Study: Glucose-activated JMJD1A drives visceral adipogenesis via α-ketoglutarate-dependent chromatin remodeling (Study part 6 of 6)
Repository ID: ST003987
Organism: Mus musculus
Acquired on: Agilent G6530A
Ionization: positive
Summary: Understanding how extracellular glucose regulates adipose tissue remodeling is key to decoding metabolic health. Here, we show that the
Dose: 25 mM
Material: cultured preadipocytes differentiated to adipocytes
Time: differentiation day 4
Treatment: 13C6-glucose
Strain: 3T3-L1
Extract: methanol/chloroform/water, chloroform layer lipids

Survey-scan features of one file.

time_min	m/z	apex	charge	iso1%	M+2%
18.56	472.434	3.5e2	-	-	-
18.56	235.167	3.3e2	-	-	-
18.56	373.257	2.7e2	-	-	-
18.57	185.117	4.7e2	-	-	-
18.57	237.180	3.9e2	-	-	-
18.58	854.054	4.4e2	-	-	-
18.58	168.120	3.2e2	-	-	-
18.61	172.149	6.9e2	-	-	-
18.61	282.277	3.5e2	-	-	-
18.61	331.212	2.9e2	-	-	-
18.61	171.100	2.8e2	-	-	-
18.62	838.817	4.2e2	1	58	-
18.62	141.115	3.1e2	-	-	-
18.63	435.324	3.2e2	-	-	-
18.64	537.522	5.6e2	-	-	-
18.64	370.356	4.7e2	-	-	-
18.64	297.245	3.4e2	-	-	-
18.65	280.163	4.6e2	-	-	-
18.65	413.265	3.1e2	-	-	-
18.67	565.554	9.9e2	1	50	12
18.67	114.109	7.3e2	-	-	-
18.67	114.091	3.3e2	-	-	-
18.67	109.074	3.2e2	-	-	-
18.67	165.080	3.0e2	-	-	-
18.68	282.280	3.8e2	-	-	-
18.68	107.074	3.1e2	-	-	-
18.69	163.133	3.8e2	-	-	-
18.72	591.569	5.7e2	1	39	-
18.72	865.836	5.5e2	-	-	-
18.73	202.144	3.4e2	-	-	-
18.73	537.527	3.1e2	-	-	-
18.74	311.310	2.9e2	-	-	-
18.75	864.834	8.8e2	-	-	-
18.75	102.127	5.0e2	-	-	-
18.75	563.537	4.6e2	1	45	-
18.75	280.159	3.8e2	-	-	-
18.75	127.081	3.3e2	-	-	-
18.76	393.289	7.1e2	-	-	-
18.76	248.164	4.4e2	-	-	-
18.76	241.216	2.8e2	-	-	-
18.77	203.122	3.4e2	-	-	-
18.78	732.792	4.8e2	-	-	-
18.79	209.200	6.8e2	-	-	-
18.79	165.077	3.2e2	-	-	-
18.82	733.797	3.9e2	-	-	-
18.82	283.260	2.8e2	-	-	-
18.82	848.766	2.7e2	-	-	-
18.83	580.637	8.0e2	1	40	-
18.83	890.848	4.8e2	-	-	-
18.83	111.087	4.7e2	-	-	-
18.83	452.322	2.8e2	-	-	-
18.84	252.187	8.5e2	-	-	-
18.84	207.160	6.0e2	-	-	-
18.85	105.068	5.5e2	-	-	-
18.85	320.201	3.4e2	-	-	-
18.85	362.341	3.1e2	-	-	-
18.85	311.315	2.7e2	-	-	-
18.86	130.052	2.8e2	-	-	-
18.87	226.196	3.0e2	-	-	-
18.87	144.102	2.7e2	-	-	-
18.88	199.170	6.1e2	-	-	-
18.88	163.133	4.4e2	-	-	-
18.88	404.235	2.7e2	-	-	-
18.90	406.218	4.0e2	-	-	-
18.90	111.117	3.2e2	-	-	-
18.92	111.091	7.2e2	-	-	-
18.92	435.320	3.3e2	-	-	-
18.93	100.113	5.0e2	-	-	-
18.93	420.232	4.0e2	-	-	-
18.93	117.098	3.2e2	-	-	-
18.93	129.055	2.9e2	-	-	-
18.94	284.294	5.9e2	1	27	-
18.94	269.213	5.6e2	-	-	-
18.94	890.836	3.2e2	1	77	-
18.95	226.197	3.0e2	-	-	-
18.95	367.378	2.8e2	-	-	-
18.96	393.287	5.1e2	-	-	-
18.96	281.212	4.1e2	-	-	-
18.96	448.285	3.9e2	-	-	-
18.96	241.215	2.8e2	-	-	-
18.97	183.087	4.2e2	-	-	-
18.98	122.091	3.6e2	-	-	-
18.98	139.119	3.1e2	-	-	-
19.00	282.280	4.2e2	-	-	-
19.00	362.340	3.3e2	-	-	-
19.00	129.053	2.9e2	-	-	-
19.02	329.162	3.7e2	-	-	-
19.02	203.121	2.9e2	-	-	-
19.03	425.263	2.9e2	-	-	-
19.04	255.231	3.5e2	-	-	-
19.04	300.254	3.0e2	-	-	-
19.04	177.113	2.9e2	-	-	-
19.05	149.952	2.9e2	-	-	-
19.06	107.073	3.0e2	-	-	-
19.06	168.123	3.0e2	-	-	-
19.06	124.092	2.9e2	-	-	-
19.08	127.113	3.6e2	-	-	-
19.09	114.091	3.1e2	-	-	-
19.10	437.343	3.6e2	-	-	-
19.12	297.243	3.8e2	-	-	-
19.12	133.085	3.2e2	-	-	-
19.13	365.357	4.7e2	-	-	-
19.14	188.129	6.5e2	-	-	-
19.14	255.229	2.9e2	-	-	-
19.15	372.252	7.7e2	-	-	-
19.15	934.874	4.1e2	1	56	-
19.15	226.195	3.1e2	-	-	-
19.15	411.393	2.9e2	-	-	-
19.16	320.202	2.9e2	-	-	-
19.17	252.188	7.3e2	-	-	-
19.17	109.074	4.1e2	-	-	-
19.17	241.172	3.9e2	-	-	-
19.17	202.144	3.7e2	-	-	-
19.17	205.077	2.7e2	-	-	-
19.18	141.111	3.3e2	-	-	-
19.19	248.163	3.5e2	-	-	-
19.19	411.397	3.4e2	-	-	-
19.20	122.095	4.7e2	-	-	-
19.20	284.292	3.9e2	-	-	-
19.20	107.070	3.4e2	-	-	-
19.21	406.214	4.7e2	-	-	-
19.21	207.163	4.2e2	-	-	-
19.23	147.065	3.6e2	-	-	-
19.24	129.056	3.6e2	-	-	-
19.24	235.163	3.0e2	-	-	-
19.25	280.160	5.4e2	-	-	-
19.25	111.087	5.1e2	-	-	-
19.25	125.069	2.7e2	-	-	-
19.27	114.110	6.0e2	-	-	-
19.27	367.372	2.8e2	-	-	-
19.28	155.105	3.6e2	-	-	-
19.29	960.889	3.5e2	1	72	-
19.30	269.211	5.0e2	-	-	-
19.30	141.111	2.9e2	-	-	-
19.31	282.279	4.7e2	-	-	-
19.33	147.064	3.6e2	-	-	-
19.33	156.139	3.4e2	-	-	-
19.34	124.090	3.2e2	-	-	-
19.34	101.071	3.2e2	-	-	-
19.35	284.295	4.8e2	-	-	-
19.36	172.147	7.2e2	-	-	-
19.36	203.126	3.2e2	-	-	-
19.37	207.160	3.6e2	-	-	-
19.37	237.179	3.2e2	-	-	-
19.37	205.072	2.8e2	-	-	-
19.38	252.190	7.0e2	-	-	-
19.38	101.105	3.8e2	-	-	-
19.40	109.100	4.8e2	-	-	-
19.41	188.130	5.4e2	-	-	-
19.41	102.128	5.0e2	-	-	-
19.42	101.108	6.2e2	-	-	-
19.42	202.142	3.8e2	-	-	-
19.44	347.245	3.7e2	-	-	-
19.44	127.110	3.6e2	-	-	-
19.44	171.103	2.8e2	-	-	-
19.45	207.159	4.4e2	-	-	-
19.45	420.232	4.4e2	1	36	-
19.45	128.106	3.9e2	-	-	-
19.46	280.162	5.7e2	-	-	-
19.46	255.231	3.7e2	-	-	-
19.46	113.060	3.2e2	-	-	-
19.46	249.203	2.8e2	-	-	-
19.47	101.064	4.1e2	-	-	-
19.47	115.078	3.8e2	-	-	-
19.47	428.384	3.7e2	-	-	-
19.47	155.068	3.7e2	-	-	-
19.48	185.116	4.5e2	-	-	-
19.48	448.284	3.9e2	-	-	-
19.48	241.217	2.8e2	-	-	-
19.49	331.218	3.3e2	-	-	-
19.49	129.054	2.9e2	-	-	-
19.49	169.087	2.8e2	-	-	-
19.50	228.229	3.0e2	-	-	-
19.51	448.291	3.0e2	-	-	-
19.51	114.134	2.8e2	-	-	-
19.54	252.190	7.8e2	-	-	-
19.54	269.216	5.4e2	-	-	-
19.54	253.209	3.9e2	-	-	-
19.55	237.183	5.0e2	-	-	-
19.56	155.108	3.8e2	-	-	-
19.61	199.167	3.1e2	-	-	-
19.62	219.175	3.4e2	-	-	-
19.62	121.100	2.8e2	-	-	-
19.63	414.298	6.2e2	-	-	-
19.63	424.260	5.2e2	-	-	-
19.63	203.122	2.8e2	-	-	-
19.65	369.351	7.8e2	-	-	-
19.65	428.380	5.1e2	-	-	-
19.65	241.213	2.7e2	-	-	-
19.66	114.091	3.4e2	-	-	-
19.67	101.105	6.0e2	-	-	-
19.68	393.290	6.2e2	-	-	-
19.69	281.211	4.0e2	-	-	-
19.69	472.434	3.2e2	-	-	-
19.69	848.767	2.8e2	-	-	-
19.70	125.066	3.0e2	-	-	-
19.73	248.165	4.4e2	-	-	-
19.73	163.133	3.9e2	-	-	-
19.75	282.276	2.9e2	-	-	-
19.76	207.162	4.0e2	-	-	-
